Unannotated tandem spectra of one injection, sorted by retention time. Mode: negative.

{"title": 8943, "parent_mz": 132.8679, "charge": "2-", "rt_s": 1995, "ions": {"59.0132": 553, "71.0134": 4297, "72.9928": 994, "75.0084": 116, "76.9697": 198, "89.0243": 891, "90.9712": 107, "115.0037": 10000, "132.8679": 9238}}

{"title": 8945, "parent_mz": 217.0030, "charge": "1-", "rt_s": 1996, "ions": {"59.0133": 10000, "132.9817": 123, "174.9925": 4480, "217.0031": 898}}

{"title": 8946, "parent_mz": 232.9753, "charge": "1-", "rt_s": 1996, "ions": {"59.0133": 10000, "75.0084": 271, "144.9958": 138, "172.9768": 145, "188.9857": 565}}

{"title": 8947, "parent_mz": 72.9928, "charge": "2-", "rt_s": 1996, "ions": {"50.6947": 87, "53.4798": 88, "59.7010": 83, "59.8217": 83, "64.5635": 83, "66.9659": 81, "72.9927": 10000, "75.8085": 80, "77.5695": 90, "84.8507": 87}}

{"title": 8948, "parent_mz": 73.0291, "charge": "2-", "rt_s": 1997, "ions": {"50.5652": 100, "51.0716": 94, "51.9623": 114, "58.5752": 113, "73.0291": 10000, "75.0761": 98}}

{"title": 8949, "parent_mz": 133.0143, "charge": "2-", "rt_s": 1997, "ions": {"59.0133": 498, "71.0134": 4297, "72.9927": 1237, "76.9697": 133, "89.0242": 734, "115.0037": 10000, "133.0143": 4902}}

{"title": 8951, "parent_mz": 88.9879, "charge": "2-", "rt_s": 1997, "ions": {"59.0133": 10000, "60.9926": 3916, "69.5124": 539, "71.0136": 864, "72.6021": 495, "84.7623": 524, "88.9879": 2429, "95.6458": 577, "106.5950": 555, "109.7132": 486}}

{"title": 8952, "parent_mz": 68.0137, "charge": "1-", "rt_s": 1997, "ions": {"50.0030": 5742, "53.9081": 63, "65.9980": 329, "68.0137": 10000}}

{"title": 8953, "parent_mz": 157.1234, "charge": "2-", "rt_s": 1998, "ions": {"59.0132": 716, "75.0084": 232, "97.0659": 956, "106.1700": 145, "111.0816": 229, "113.0609": 189, "113.0972": 567, "114.9889": 982, "139.0766": 331, "157.1235": 10000}}

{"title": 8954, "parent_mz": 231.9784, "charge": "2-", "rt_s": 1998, "ions": {"59.0133": 10000, "66.1705": 124, "143.9986": 130, "147.3722": 131, "159.0733": 125, "184.6048": 147, "187.9888": 876, "189.5802": 127, "223.3851": 124, "247.1526": 147}}

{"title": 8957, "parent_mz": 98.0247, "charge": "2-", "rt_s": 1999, "ions": {"58.9266": 80, "66.3822": 81, "71.0135": 91, "75.9494": 97, "88.6499": 101, "91.4104": 88, "91.6336": 124, "98.0247": 10000, "104.8466": 89, "115.9625": 92}}

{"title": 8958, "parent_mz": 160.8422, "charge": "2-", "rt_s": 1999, "ions": {"160.8422": 10000, "160.8927": 132, "160.9142": 55}}

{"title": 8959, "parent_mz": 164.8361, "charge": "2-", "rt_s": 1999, "ions": {"93.0344": 77, "164.8362": 10000}}

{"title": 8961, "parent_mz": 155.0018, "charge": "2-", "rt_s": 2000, "ions": {"59.0133": 3350, "76.7229": 2371, "91.6326": 10000, "101.1901": 2294, "106.0403": 2552, "111.0816": 2736, "112.3008": 2646, "135.4505": 2886, "139.8922": 3637, "159.8776": 2494}}

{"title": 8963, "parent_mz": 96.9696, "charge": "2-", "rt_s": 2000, "ions": {"78.9588": 10000, "96.9696": 2057}}

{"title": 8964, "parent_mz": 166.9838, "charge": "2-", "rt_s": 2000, "ions": {"96.9013": 185, "102.4668": 171, "138.9525": 416, "139.0868": 189, "148.9733": 8154, "155.5096": 166, "156.3222": 177, "165.0626": 223, "166.9839": 10000, "184.9947": 427}}

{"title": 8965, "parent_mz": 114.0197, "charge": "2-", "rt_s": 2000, "ions": {"52.0186": 1101, "56.9354": 447, "65.0437": 473, "72.0087": 2480, "72.9927": 2729, "91.7625": 469, "96.0091": 10000, "114.0198": 4141, "121.3437": 490, "129.5768": 484}}

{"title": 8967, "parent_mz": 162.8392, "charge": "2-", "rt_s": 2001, "ions": {"119.0502": 57, "162.8392": 10000}}

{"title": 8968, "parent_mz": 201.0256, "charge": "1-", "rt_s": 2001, "ions": {"59.0133": 10000, "125.0971": 612, "157.0357": 828, "159.0152": 246, "201.0257": 663}}

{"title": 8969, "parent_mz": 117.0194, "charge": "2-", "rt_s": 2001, "ions": {"59.0133": 251, "71.0498": 201, "73.0291": 10000, "99.0087": 891, "117.0194": 2615}}

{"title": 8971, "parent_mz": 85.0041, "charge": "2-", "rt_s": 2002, "ions": {"57.9929": 1053, "71.1698": 137, "76.0157": 162, "76.4130": 124, "78.9217": 129, "79.3115": 131, "85.0041": 10000, "94.2197": 139}}

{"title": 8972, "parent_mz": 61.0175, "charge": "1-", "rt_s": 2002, "ions": {"60.9881": 792, "60.9925": 362, "61.0176": 10000}}

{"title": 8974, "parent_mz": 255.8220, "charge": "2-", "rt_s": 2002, "ions": {"217.8500": 123, "219.8455": 10000}}

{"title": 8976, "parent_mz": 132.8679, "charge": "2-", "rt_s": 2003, "ions": {"59.0133": 370, "71.0135": 4377, "72.9927": 1088, "75.0082": 192, "76.9697": 131, "89.0243": 427, "94.9807": 128, "115.0037": 9292, "132.8679": 10000}}

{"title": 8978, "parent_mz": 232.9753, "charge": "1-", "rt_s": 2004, "ions": {"59.0133": 10000, "75.0084": 168, "144.9958": 150, "188.9857": 588, "190.9874": 113}}

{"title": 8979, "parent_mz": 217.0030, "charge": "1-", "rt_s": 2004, "ions": {"59.0133": 10000, "132.9820": 138, "174.9926": 3931, "217.0031": 765}}

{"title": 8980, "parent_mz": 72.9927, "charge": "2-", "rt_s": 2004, "ions": {"56.8394": 91, "57.2824": 87, "61.7340": 79, "64.0429": 95, "65.3242": 93, "72.9927": 10000, "81.3531": 104, "88.8205": 96}}

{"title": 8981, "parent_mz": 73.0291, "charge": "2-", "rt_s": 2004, "ions": {"52.9995": 105, "59.7098": 102, "60.4422": 109, "64.5226": 104, "64.7561": 98, "66.0762": 94, "66.5631": 96, "67.0806": 126, "73.0291": 10000}}

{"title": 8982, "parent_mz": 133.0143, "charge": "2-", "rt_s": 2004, "ions": {"59.0133": 147, "71.0135": 4124, "72.9927": 1125, "76.9697": 166, "89.0242": 623, "115.0037": 10000, "133.0143": 4258}}

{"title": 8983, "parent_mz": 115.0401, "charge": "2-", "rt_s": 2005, "ions": {"54.7251": 197, "58.3504": 187, "59.0111": 221, "59.0133": 1306, "71.0135": 1031, "71.0498": 10000, "73.0404": 473, "91.6338": 525, "97.0295": 1161, "115.0401": 5073}}

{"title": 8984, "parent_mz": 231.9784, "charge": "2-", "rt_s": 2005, "ions": {"59.0133": 10000, "71.3244": 103, "116.8753": 108, "187.9887": 893, "239.9261": 101}}

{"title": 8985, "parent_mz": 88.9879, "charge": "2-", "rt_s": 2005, "ions": {"59.0133": 10000, "60.9926": 5685, "61.8333": 602, "69.5882": 531, "72.2962": 516, "78.1074": 517, "88.9879": 3624, "91.6327": 748, "92.2219": 595, "96.4123": 526}}

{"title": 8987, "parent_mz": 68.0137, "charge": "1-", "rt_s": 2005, "ions": {"50.0030": 5654, "65.9980": 132, "68.0137": 10000}}

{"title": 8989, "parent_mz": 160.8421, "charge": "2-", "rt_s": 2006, "ions": {"145.8908": 58, "160.8422": 10000}}

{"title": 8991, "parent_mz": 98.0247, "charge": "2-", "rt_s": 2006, "ions": {"67.7104": 75, "70.0294": 134, "71.0134": 105, "73.5869": 84, "82.6660": 76, "87.7256": 82, "98.0247": 10000, "101.0582": 101, "107.5370": 79, "108.9822": 76}}

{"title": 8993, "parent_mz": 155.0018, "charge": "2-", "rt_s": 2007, "ions": {"59.0133": 10000, "81.1873": 2084, "94.3159": 2249, "94.7365": 2535, "105.5089": 2204, "111.0816": 4074, "121.7334": 2235, "139.8925": 3408, "149.3759": 2386, "172.9581": 3465}}

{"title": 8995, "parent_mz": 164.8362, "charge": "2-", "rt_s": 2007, "ions": {"74.3893": 77, "81.6601": 78, "87.9205": 78, "92.4642": 78, "94.5048": 82, "107.9292": 80, "114.8824": 102, "130.9909": 80, "164.8362": 10000, "172.0245": 85}}

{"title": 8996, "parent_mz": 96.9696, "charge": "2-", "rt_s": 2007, "ions": {"78.9588": 10000, "91.6321": 113, "96.9696": 2109}}

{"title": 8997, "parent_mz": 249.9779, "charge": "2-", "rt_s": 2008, "ions": {"59.0133": 1925, "99.8891": 331, "129.5906": 304, "130.9438": 10000, "145.9674": 6318, "147.9465": 2742, "165.9571": 8613, "189.9573": 2622, "207.9677": 2969, "231.2995": 302}}

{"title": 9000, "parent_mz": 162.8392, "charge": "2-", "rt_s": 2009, "ions": {"119.0502": 245, "162.8392": 10000}}

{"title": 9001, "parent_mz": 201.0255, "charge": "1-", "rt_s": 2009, "ions": {"59.0133": 10000, "125.0973": 676, "157.0357": 864, "159.0151": 411, "201.0257": 723}}

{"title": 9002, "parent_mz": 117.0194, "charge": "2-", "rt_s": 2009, "ions": {"59.0132": 286, "71.0498": 115, "73.0291": 10000, "99.0088": 1061, "117.0194": 2664}}

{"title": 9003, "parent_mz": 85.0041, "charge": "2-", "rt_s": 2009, "ions": {"57.9928": 971, "61.1202": 143, "65.8060": 162, "80.0970": 140, "80.3635": 157, "85.0042": 10000, "87.6708": 161, "88.0018": 161, "91.6319": 261, "91.6344": 260}}

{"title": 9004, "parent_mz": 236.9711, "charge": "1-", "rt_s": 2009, "ions": {"59.0133": 10000, "78.9587": 270, "132.9603": 135, "133.9683": 947, "176.9711": 524, "177.9579": 580, "194.9818": 3003}}

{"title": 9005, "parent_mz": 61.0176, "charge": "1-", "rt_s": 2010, "ions": {"60.9881": 736, "60.9926": 392, "61.0176": 10000}}

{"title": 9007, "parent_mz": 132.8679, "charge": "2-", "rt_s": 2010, "ions": {"59.0133": 619, "71.0135": 4258, "72.9927": 822, "89.0243": 559, "115.0037": 10000, "132.8680": 9717}}

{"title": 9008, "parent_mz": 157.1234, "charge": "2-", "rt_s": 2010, "ions": {"59.0132": 764, "75.0083": 353, "97.0658": 952, "113.0610": 276, "113.0973": 806, "114.9889": 421, "118.6211": 181, "139.0765": 768, "146.4680": 194, "157.1234": 10000}}

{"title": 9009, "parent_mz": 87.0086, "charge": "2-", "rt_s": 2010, "ions": {"50.1824": 1191, "63.2425": 1359, "72.3908": 1213, "78.3800": 1444, "79.8796": 1226, "82.7312": 1390, "85.2210": 1424, "87.0086": 10000, "92.1207": 1183, "103.1280": 1286}}

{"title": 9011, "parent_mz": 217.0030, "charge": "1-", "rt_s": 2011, "ions": {"59.0133": 10000, "132.9820": 137, "174.9926": 4226, "217.0031": 881}}

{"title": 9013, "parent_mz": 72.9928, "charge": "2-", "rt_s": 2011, "ions": {"50.7766": 82, "51.1447": 82, "53.2871": 87, "53.6998": 84, "54.0606": 76, "67.1109": 100, "70.6761": 81, "72.9928": 10000}}

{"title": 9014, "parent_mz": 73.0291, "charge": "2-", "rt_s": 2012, "ions": {"66.5057": 90, "73.0291": 10000, "77.7457": 91, "77.9167": 87, "81.2718": 112, "88.7716": 116, "88.8796": 127}}

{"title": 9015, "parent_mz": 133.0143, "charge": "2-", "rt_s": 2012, "ions": {"59.0132": 625, "67.1538": 130, "71.0135": 5112, "72.9928": 1338, "75.0084": 104, "76.9697": 151, "89.0244": 863, "108.0519": 112, "115.0037": 10000, "133.0143": 5137}}

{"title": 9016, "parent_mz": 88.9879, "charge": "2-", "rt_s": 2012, "ions": {"59.0133": 10000, "60.9925": 6575, "68.1336": 640, "78.3483": 558, "88.9878": 2892, "91.4934": 618, "91.6331": 747, "94.0500": 637, "98.0710": 678, "101.9025": 624}}

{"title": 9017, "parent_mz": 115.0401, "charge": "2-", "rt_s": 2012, "ions": {"59.0133": 2362, "59.9250": 232, "71.0134": 1213, "71.0498": 10000, "72.9927": 249, "73.0402": 266, "87.5611": 241, "97.0294": 1783, "98.1065": 237, "115.0401": 7007}}

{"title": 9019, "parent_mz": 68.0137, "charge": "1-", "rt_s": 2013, "ions": {"50.0030": 5005, "65.9981": 119, "68.0137": 10000}}

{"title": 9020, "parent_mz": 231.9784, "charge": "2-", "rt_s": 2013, "ions": {"59.0133": 10000, "104.6625": 111, "118.2272": 112, "125.1202": 118, "155.2525": 119, "182.6426": 131, "187.9886": 848, "191.2249": 126, "202.7403": 110, "212.5522": 138}}

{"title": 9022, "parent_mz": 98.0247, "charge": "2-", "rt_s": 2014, "ions": {"50.7428": 68, "55.5338": 78, "56.1084": 70, "62.1353": 72, "79.8480": 75, "98.0247": 10000, "114.5419": 82}}

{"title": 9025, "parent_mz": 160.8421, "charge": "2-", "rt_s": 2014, "ions": {"55.4537": 79, "59.0133": 82, "65.4772": 75, "73.0292": 88, "91.6336": 106, "106.9436": 101, "114.6003": 75, "140.9857": 91, "143.9507": 100, "160.8422": 10000}}

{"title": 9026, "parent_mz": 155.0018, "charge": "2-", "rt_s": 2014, "ions": {"59.0133": 3945, "66.6839": 4411, "77.3598": 4720, "81.9965": 3747, "90.9221": 3893, "111.0817": 4643, "111.8250": 4194, "136.1059": 4135, "166.9902": 4548, "172.9578": 10000}}

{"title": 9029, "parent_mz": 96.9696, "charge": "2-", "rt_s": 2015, "ions": {"78.9588": 10000, "96.9696": 2219}}

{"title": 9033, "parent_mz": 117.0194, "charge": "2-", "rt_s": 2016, "ions": {"59.0133": 282, "71.0498": 215, "73.0291": 10000, "99.0087": 925, "117.0194": 2827}}

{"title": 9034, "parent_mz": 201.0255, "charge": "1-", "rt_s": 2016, "ions": {"59.0133": 10000, "125.0972": 657, "157.0358": 1028, "159.0150": 374, "201.0257": 579}}

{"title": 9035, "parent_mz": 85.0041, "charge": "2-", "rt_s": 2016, "ions": {"57.9928": 704, "62.9061": 122, "67.9780": 114, "71.2203": 124, "71.4018": 109, "78.8181": 125, "80.2430": 130, "85.0042": 10000, "89.8195": 132, "99.1072": 142}}

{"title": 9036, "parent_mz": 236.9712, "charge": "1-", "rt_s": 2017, "ions": {"59.0133": 10000, "78.9587": 169, "133.9682": 912, "176.9712": 693, "177.9582": 801, "194.9818": 3103, "209.9482": 112}}

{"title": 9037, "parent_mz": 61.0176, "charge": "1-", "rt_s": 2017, "ions": {"60.9880": 697, "60.9926": 286, "61.0176": 10000}}

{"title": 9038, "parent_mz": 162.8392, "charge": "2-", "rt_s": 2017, "ions": {"55.8565": 94, "63.9885": 79, "74.1886": 76, "99.9757": 76, "105.7633": 75, "110.8256": 77, "116.4725": 88, "119.0502": 524, "148.7017": 77, "162.8392": 10000}}

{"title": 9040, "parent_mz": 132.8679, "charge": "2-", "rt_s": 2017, "ions": {"59.0132": 447, "71.0135": 4009, "72.9927": 886, "76.9697": 156, "89.0242": 885, "115.0037": 10000, "132.8680": 9980}}

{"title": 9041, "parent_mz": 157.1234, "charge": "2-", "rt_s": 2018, "ions": {"59.0132": 891, "75.0084": 269, "97.0658": 891, "113.0607": 303, "113.0972": 839, "114.9888": 750, "139.0764": 939, "150.4379": 169, "157.1235": 10000, "165.4530": 162}}

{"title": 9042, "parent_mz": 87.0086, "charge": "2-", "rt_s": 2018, "ions": {"56.0296": 1246, "59.1044": 1632, "60.5441": 1593, "62.5492": 1659, "65.1307": 1400, "75.5173": 1287, "87.0086": 10000, "90.4777": 1414, "90.9362": 1528, "93.6485": 1398}}

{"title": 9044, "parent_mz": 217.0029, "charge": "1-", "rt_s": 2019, "ions": {"59.0133": 10000, "132.9818": 115, "174.9926": 4563, "217.0031": 781}}

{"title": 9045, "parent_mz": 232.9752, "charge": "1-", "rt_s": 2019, "ions": {"59.0133": 10000, "75.0084": 191, "144.9958": 126, "172.9773": 114, "188.9857": 575}}

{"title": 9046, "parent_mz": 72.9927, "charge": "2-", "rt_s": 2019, "ions": {"57.3540": 100, "62.3718": 93, "63.3008": 105, "67.8317": 92, "69.5324": 101, "70.2461": 98, "72.9927": 10000, "77.9068": 107, "82.2717": 99, "88.8700": 100}}

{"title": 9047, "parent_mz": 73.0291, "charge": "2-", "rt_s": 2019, "ions": {"53.2972": 106, "56.1782": 93, "73.0291": 10000, "82.5431": 116, "87.0275": 117}}

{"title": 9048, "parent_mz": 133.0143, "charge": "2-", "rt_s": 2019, "ions": {"59.0132": 445, "71.0134": 3403, "72.9927": 1106, "75.0082": 114, "76.9697": 133, "89.0243": 692, "115.0037": 10000, "133.0143": 4531}}

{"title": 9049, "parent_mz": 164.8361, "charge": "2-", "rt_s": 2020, "ions": {"59.4595": 337, "91.3407": 331, "93.0345": 540, "93.6743": 351, "101.5607": 342, "101.7815": 341, "125.3143": 341, "146.9611": 367, "151.2020": 367, "164.8362": 10000}}

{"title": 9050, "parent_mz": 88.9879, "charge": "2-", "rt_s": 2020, "ions": {"56.6208": 548, "59.0133": 10000, "60.9926": 5958, "75.9946": 583, "83.9772": 551, "85.8464": 494, "86.9217": 553, "88.9879": 3245, "93.9808": 525, "102.5051": 510}}

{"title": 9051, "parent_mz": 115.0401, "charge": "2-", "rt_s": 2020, "ions": {"59.0132": 2002, "71.0134": 1116, "71.0498": 10000, "73.0292": 315, "73.0403": 553, "79.8424": 345, "97.0294": 1337, "112.1374": 292, "115.0401": 5317, "128.5857": 295}}

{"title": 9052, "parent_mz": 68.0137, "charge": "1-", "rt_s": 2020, "ions": {"50.0029": 5708, "52.9145": 59, "55.8938": 63, "58.0535": 65, "65.9980": 124, "68.0137": 10000}}

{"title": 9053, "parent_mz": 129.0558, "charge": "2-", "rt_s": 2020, "ions": {"57.0340": 3987, "59.0133": 7266, "83.0499": 1652, "85.0294": 635, "85.0656": 2961, "103.8067": 454, "111.0451": 2646, "129.0558": 10000, "143.8543": 468, "143.8987": 505}}

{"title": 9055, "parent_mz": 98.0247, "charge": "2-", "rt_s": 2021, "ions": {"50.6500": 80, "53.0489": 68, "64.5362": 69, "67.1625": 72, "70.0294": 90, "70.4906": 76, "98.0247": 10000, "100.9903": 80, "108.2972": 83, "109.9134": 81}}

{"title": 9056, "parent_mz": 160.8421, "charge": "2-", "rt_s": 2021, "ions": {"59.0133": 114, "85.3746": 88, "91.6315": 107, "91.6338": 160, "97.4729": 109, "105.7648": 91, "116.8085": 91, "127.1726": 88, "160.8422": 10000, "163.5368": 91}}

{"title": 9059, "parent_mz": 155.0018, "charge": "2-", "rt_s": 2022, "ions": {"59.0132": 10000, "72.9928": 2867, "82.0104": 2025, "96.9695": 1866, "97.5919": 1822, "111.0814": 2693, "113.0607": 2362, "115.4008": 1922, "169.5843": 1983, "172.9576": 3502}}

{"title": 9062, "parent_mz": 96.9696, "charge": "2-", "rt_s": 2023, "ions": {"78.9588": 10000, "96.9696": 2103}}

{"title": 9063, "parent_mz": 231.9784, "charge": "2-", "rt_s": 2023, "ions": {"59.0133": 10000, "100.4952": 172, "118.7139": 164, "143.9986": 174, "144.3530": 152, "187.9891": 756, "238.8707": 151, "243.8935": 161, "248.9666": 156, "250.2962": 149}}

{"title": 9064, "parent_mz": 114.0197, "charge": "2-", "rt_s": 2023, "ions": {"52.0186": 931, "63.6784": 440, "72.0087": 2146, "72.9927": 2336, "75.2674": 508, "96.0091": 10000, "114.0197": 4834, "118.5802": 437, "124.8207": 473, "131.3918": 476}}

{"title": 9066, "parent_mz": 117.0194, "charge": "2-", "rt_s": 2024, "ions": {"59.0133": 283, "73.0291": 10000, "99.0088": 1142, "117.0194": 3018}}

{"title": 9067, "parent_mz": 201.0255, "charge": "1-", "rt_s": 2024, "ions": {"59.0133": 10000, "125.0972": 695, "157.0357": 875, "159.0148": 369, "201.0255": 610}}

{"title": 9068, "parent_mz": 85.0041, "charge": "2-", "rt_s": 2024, "ions": {"57.3218": 123, "57.9928": 878, "63.3982": 128, "65.1656": 123, "74.4227": 148, "82.4533": 158, "85.0041": 10000, "89.3589": 139, "89.7564": 135}}

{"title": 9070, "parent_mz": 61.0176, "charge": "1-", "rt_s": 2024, "ions": {"60.9880": 810, "60.9926": 416, "61.0175": 10000}}

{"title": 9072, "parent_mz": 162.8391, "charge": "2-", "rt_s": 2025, "ions": {"51.9451": 104, "91.6327": 96, "111.5685": 97, "113.3988": 98, "114.1310": 94, "119.0502": 653, "125.7068": 97, "150.6120": 105, "162.8392": 10000, "165.2157": 94}}

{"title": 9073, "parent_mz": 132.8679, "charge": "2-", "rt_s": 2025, "ions": {"59.0132": 426, "71.0135": 4202, "72.9927": 1058, "75.0084": 158, "76.9696": 116, "89.0243": 681, "91.6323": 100, "115.0037": 9883, "132.8679": 10000}}

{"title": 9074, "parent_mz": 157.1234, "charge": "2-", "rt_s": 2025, "ions": {"59.0132": 267, "75.0084": 847, "97.0659": 772, "113.0610": 275, "113.0972": 947, "114.9887": 834, "118.9382": 191, "139.0763": 781, "157.1235": 10000, "162.5238": 169}}

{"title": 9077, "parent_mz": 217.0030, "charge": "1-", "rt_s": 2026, "ions": {"59.0133": 10000, "132.9819": 133, "174.9926": 4353, "217.0032": 868}}

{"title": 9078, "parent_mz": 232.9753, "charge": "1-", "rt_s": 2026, "ions": {"59.0133": 10000, "75.0084": 233, "144.9959": 166, "188.9857": 529, "190.9874": 115}}

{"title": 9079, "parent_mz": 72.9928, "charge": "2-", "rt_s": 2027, "ions": {"54.8987": 79, "55.3304": 95, "57.9020": 82, "58.8541": 91, "60.0210": 87, "62.4784": 83, "68.3732": 93, "68.4125": 78, "72.9928": 10000}}

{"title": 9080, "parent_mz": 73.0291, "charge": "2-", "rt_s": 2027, "ions": {"50.6467": 98, "53.6074": 105, "56.5661": 88, "59.1201": 83, "73.0291": 10000, "76.4266": 101, "78.6616": 101}}

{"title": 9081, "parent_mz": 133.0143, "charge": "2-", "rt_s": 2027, "ions": {"59.0132": 467, "71.0135": 3875, "72.9927": 613, "76.9697": 141, "89.0242": 461, "115.0037": 10000, "133.0143": 4421}}

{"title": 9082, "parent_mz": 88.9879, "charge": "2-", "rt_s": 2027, "ions": {"53.9970": 496, "59.0132": 10000, "60.9925": 4267, "63.6224": 471, "65.1995": 480, "88.9877": 3088, "91.1540": 537, "100.6711": 504, "100.9410": 507, "108.7734": 524}}

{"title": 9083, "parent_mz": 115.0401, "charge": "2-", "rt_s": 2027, "ions": {"59.0133": 2064, "69.0340": 345, "71.0134": 1499, "71.0498": 10000, "73.0402": 324, "73.7589": 216, "76.1291": 239, "97.0295": 1378, "106.5622": 213, "115.0401": 5396}}

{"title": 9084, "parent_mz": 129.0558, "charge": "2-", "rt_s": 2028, "ions": {"56.8840": 531, "57.0340": 2776, "59.0133": 6034, "83.0498": 647, "85.0293": 857, "85.0657": 2988, "89.6566": 531, "111.0452": 3837, "126.4743": 524, "129.0558": 10000}}

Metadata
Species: Mus musculus
Instrument: Thermo Exactive Plus Orbitrap
Material: bone marrow-derived macrophages
Genotype: wild type
Treatment: cystine starvation
Method: HILIC, negative mode
Time: 9 h
This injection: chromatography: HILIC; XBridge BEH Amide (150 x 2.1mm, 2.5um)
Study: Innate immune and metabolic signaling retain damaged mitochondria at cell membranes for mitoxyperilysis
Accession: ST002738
